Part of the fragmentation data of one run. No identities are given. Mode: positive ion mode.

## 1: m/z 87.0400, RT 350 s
56.966;100
70.066;38
69.034;6

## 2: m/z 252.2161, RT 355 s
149.023;100
59.050;39
120.057;34
150.027;29
113.964;17
224.928;11
212.038;10
98.985;10
101.060;9
90.020;8
141.996;8
73.065;7
64.004;7
167.026;7
113.932;7
192.940;7

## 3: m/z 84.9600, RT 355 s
56.965;100
84.960;40
67.055;14
67.017;8
73.987;5

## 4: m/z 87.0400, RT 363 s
56.965;100
70.065;42
59.050;11
79.018;10

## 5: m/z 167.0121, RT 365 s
84.960;100
149.023;29
73.065;11
111.021;10
149.044;8
102.970;7
89.060;5
105.034;5
121.101;5
107.086;5
149.096;3
151.096;3
125.986;3
149.132;3
59.050;3

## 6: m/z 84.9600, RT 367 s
56.965;100
84.960;34
67.017;7
67.055;6
51.995;5

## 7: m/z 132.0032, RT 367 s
72.938;100
113.964;76
90.948;28
73.065;13
114.092;6
60.045;3
87.044;3
115.075;3
86.060;2
105.070;2

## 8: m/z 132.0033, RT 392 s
72.938;100
113.964;77
90.948;24
73.065;13
60.045;7
105.070;3
86.060;3
69.070;3
114.091;3
115.076;3
87.044;3
67.055;3
85.029;2
59.050;2

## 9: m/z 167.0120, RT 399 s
84.960;100
149.023;25
73.065;13
111.021;9
149.045;7
107.085;6
125.986;6
102.970;6
105.034;5
89.060;5
121.101;4
59.050;3
81.070;3
109.065;3
93.070;3
149.132;3
121.008;3
149.096;3

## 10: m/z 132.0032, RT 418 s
72.938;100
113.964;74
90.948;29
73.065;12
60.045;7
114.091;6
86.060;4
115.075;2
105.070;2

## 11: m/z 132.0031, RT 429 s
72.938;100
113.964;77
90.948;32
73.065;15
60.045;9
88.005;8
115.964;7
97.010;6
114.092;3
105.070;3
86.061;3
86.097;2

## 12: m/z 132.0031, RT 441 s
72.938;100
113.964;68
90.948;22
73.065;15
115.964;14
88.005;11
60.045;10
89.002;5
114.092;4
97.009;4
86.060;3
115.075;3
117.960;3
105.070;3
85.029;2
87.045;2
98.007;2

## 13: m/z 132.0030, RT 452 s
72.938;100
113.964;79
90.948;22
73.065;21
88.005;5
114.091;5
115.964;5
105.070;5
60.045;4
87.044;4
97.010;4
103.039;3
69.070;3
72.081;2
88.023;2
85.028;2
86.060;2
114.968;2
71.049;2
117.959;2

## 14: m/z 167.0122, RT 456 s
84.960;100
149.023;38
73.065;14
111.020;8
102.970;8
125.986;6
107.086;6
59.050;5
89.060;5
149.096;4
121.101;4
93.070;3
109.065;3
151.096;3
149.043;2

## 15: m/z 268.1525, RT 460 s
249.111;100
250.115;35
159.080;17
149.023;14
187.075;13
182.943;13
98.984;12
200.953;11
131.085;10
189.091;10
161.096;6
195.102;5
188.080;4
177.055;4
177.091;4
231.101;3
204.080;3
160.083;3
221.118;3
59.050;3
222.122;3
129.070;3
199.943;3
157.904;3
183.949;3
99.044;2

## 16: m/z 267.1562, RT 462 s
267.156;100
249.111;54
98.984;14
187.074;10
159.080;9
182.943;6
200.953;6
189.090;6
250.115;6
149.023;5
204.077;4
59.050;3
226.933;2
231.101;2
191.105;2
161.096;2
189.126;2
131.084;2
99.044;2
81.070;2
249.897;2
219.101;1
177.054;1
221.118;1
171.080;1
129.069;1
195.101;1
199.074;1
157.064;1
121.101;1
183.951;1
231.138;1
177.090;1
216.080;1

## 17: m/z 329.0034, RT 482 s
98.984;100
237.091;40
91.054;26
149.023;15
211.076;9
114.091;9
75.026;9
293.116;4
241.085;4
249.090;4
311.128;4
107.086;4
275.107;4
251.107;3
95.086;3
176.989;2
306.867;2
93.070;2
206.261;2

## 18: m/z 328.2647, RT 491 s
98.984;100
75.026;35
268.263;22
211.074;20
93.037;10
304.230;5
253.085;4
117.073;3
110.855;2

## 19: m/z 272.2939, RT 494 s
272.293;100
255.896;9
57.070;7
225.939;7
149.060;6
95.085;6
72.917;6
170.818;6
108.045;5

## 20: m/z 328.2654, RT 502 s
98.984;100
75.027;82
93.037;28
117.073;14
304.229;13
286.219;4
93.070;2

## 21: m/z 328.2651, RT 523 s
75.027;100
98.984;38
93.037;37
117.073;21
304.229;17
286.218;12
76.026;4
305.234;4
100.112;2

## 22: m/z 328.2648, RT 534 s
75.026;100
93.037;38
98.984;34
117.073;19
304.229;17
286.218;10
242.230;3

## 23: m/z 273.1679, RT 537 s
208.938;100
231.954;14
273.165;12
190.928;12
209.942;5
218.934;4

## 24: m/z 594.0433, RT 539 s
468.043;100
467.046;45
466.046;29
227.128;26
171.101;25
469.046;12
125.096;11
189.112;9
388.240;8
570.203;7
392.999;7
228.131;6
133.086;5
89.959;5
167.885;5
121.855;5
90.970;4
76.036;4

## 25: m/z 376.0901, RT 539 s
316.069;100
302.186;15
188.034;14
317.071;12
293.184;7
95.086;4
64.094;3
60.916;3

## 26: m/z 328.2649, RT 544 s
75.026;100
98.984;41
93.037;37
304.229;19
117.073;19
286.218;11
76.026;2
242.229;2

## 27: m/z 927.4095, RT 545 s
372.096;100
339.287;39
373.099;13
344.101;10
340.290;4

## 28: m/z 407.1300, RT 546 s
374.102;100
346.107;36
375.105;19
373.100;11
345.104;7
331.084;6
347.110;6
344.101;6
372.097;6
318.114;5
376.259;4
305.081;2
317.109;2

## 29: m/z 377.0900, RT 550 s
316.070;100
317.073;32
188.034;7
302.184;4
190.049;4
293.184;4
318.077;3
377.095;2

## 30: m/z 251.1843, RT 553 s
149.023;100
59.050;30
98.984;13
101.060;7
120.057;5
177.054;5
81.070;4
162.100;4
107.086;3
69.070;3
57.034;2

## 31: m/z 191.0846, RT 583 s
191.085;100
150.026;11
149.023;10
59.050;5
119.049;2

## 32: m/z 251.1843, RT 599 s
149.023;100
59.050;35
191.179;27
101.060;14
120.057;8
98.984;7
136.983;4
109.101;4
233.081;4
176.971;4
99.081;3
107.085;3

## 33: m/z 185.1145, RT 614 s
143.063;100
167.099;74
75.027;56
185.112;52
69.045;43
93.037;19
117.980;9
99.969;9
169.079;4
107.085;4
93.070;3
149.133;3
121.907;2
139.111;2

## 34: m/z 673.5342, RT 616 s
75.027;100
117.073;38
93.037;30
304.228;24
286.219;13
328.265;10
305.234;3
360.236;2

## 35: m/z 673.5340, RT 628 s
75.026;100
117.073;41
93.037;27
304.229;22
286.218;14
328.264;10

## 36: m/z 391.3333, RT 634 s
149.023;100
75.026;49
304.229;24
117.073;15
286.221;14
93.037;14
114.092;5
57.070;4
284.800;3
291.680;3
71.086;3
92.910;3
148.814;3
318.706;3
355.126;3
163.148;3
241.099;3
90.022;2
59.926;2

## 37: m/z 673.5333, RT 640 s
75.027;100
93.037;30
117.073;29
304.230;22
286.218;14
328.266;7
360.239;3

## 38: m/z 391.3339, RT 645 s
149.023;100
75.026;39
117.073;21
304.229;18
286.219;13
93.037;12
372.849;4
150.027;4
114.091;4
356.966;4
71.086;3
113.935;3
240.852;3
57.070;3
266.891;3
81.070;3

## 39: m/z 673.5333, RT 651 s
75.026;100
117.073;41
93.037;30
304.229;24
286.219;13
328.266;12
89.060;6
360.238;5

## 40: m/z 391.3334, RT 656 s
149.023;100
75.026;51
304.228;22
117.073;22
93.037;13
286.220;12
114.091;5
57.070;4
340.814;4
57.914;3
209.129;3

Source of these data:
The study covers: Bacteria, Fungi
MS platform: Q Exactive Plus
Sample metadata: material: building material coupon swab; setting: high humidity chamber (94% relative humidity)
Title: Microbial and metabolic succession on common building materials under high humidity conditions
